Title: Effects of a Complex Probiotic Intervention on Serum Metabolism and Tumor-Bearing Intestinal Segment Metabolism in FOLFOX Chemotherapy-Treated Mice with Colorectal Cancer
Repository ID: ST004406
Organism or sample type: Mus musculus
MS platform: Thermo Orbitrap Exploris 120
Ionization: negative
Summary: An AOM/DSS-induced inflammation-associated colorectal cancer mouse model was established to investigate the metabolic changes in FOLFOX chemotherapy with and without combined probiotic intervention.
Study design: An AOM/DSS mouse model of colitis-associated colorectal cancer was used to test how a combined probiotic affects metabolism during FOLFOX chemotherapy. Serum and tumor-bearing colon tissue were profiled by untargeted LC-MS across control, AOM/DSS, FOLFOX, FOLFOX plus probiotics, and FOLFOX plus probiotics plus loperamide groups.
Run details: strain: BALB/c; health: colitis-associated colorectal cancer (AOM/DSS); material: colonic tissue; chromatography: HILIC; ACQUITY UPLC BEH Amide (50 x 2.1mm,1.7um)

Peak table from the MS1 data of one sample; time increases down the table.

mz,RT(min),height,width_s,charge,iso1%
735.519,1.69,6.5e5,7,1,52
762.540,1.69,6.0e5,7,-,-
790.570,1.69,5.6e5,7,1,74
84.620,1.69,5.4e5,3,-,-
532.375,1.69,5.1e5,7,1,35
197.056,1.69,4.0e5,7,-,-
405.263,1.69,2.8e5,8,-,-
892.620,1.69,2.7e5,4,1,53
228.027,1.69,2.7e5,21,-,-
285.206,1.69,2.6e5,11,-,-
227.201,1.69,2.6e5,45,-,-
364.069,1.69,2.4e5,5,-,-
226.030,1.69,2.1e5,3,-,-
178.050,1.70,1.5e6,5,-,-
763.553,1.70,1.2e6,7,-,-
386.075,1.70,7.6e5,15,1,15
231.044,1.70,7.0e5,5,-,-
453.153,1.70,6.3e5,5,1,19
544.375,1.70,5.0e5,5,1,35
520.375,1.70,5.0e5,6,1,27
602.299,1.70,4.5e5,5,-,-
327.134,1.70,4.3e5,4,-,-
569.355,1.70,4.2e5,7,1,42
185.056,1.70,4.0e5,5,-,-
294.039,1.70,3.5e5,5,-,-
723.518,1.70,2.1e5,8,-,-
219.977,1.70,2.1e5,19,-,-
148.040,1.70,2.0e5,28,-,-
81.949,1.70,1.9e5,5,-,-
656.391,1.70,1.7e5,3,-,-
775.595,1.70,1.6e5,6,-,-
751.545,1.70,1.5e5,9,-,-
658.406,1.70,1.3e5,3,-,-
155.001,1.71,1.2e6,27,-,-
800.589,1.71,9.1e5,7,1,44
837.595,1.71,2.4e5,5,-,-
628.358,1.71,2.3e5,6,-,-
325.062,1.71,2.1e5,11,-,-
174.991,1.71,2.0e5,27,-,-
379.098,1.71,1.9e5,11,-,-
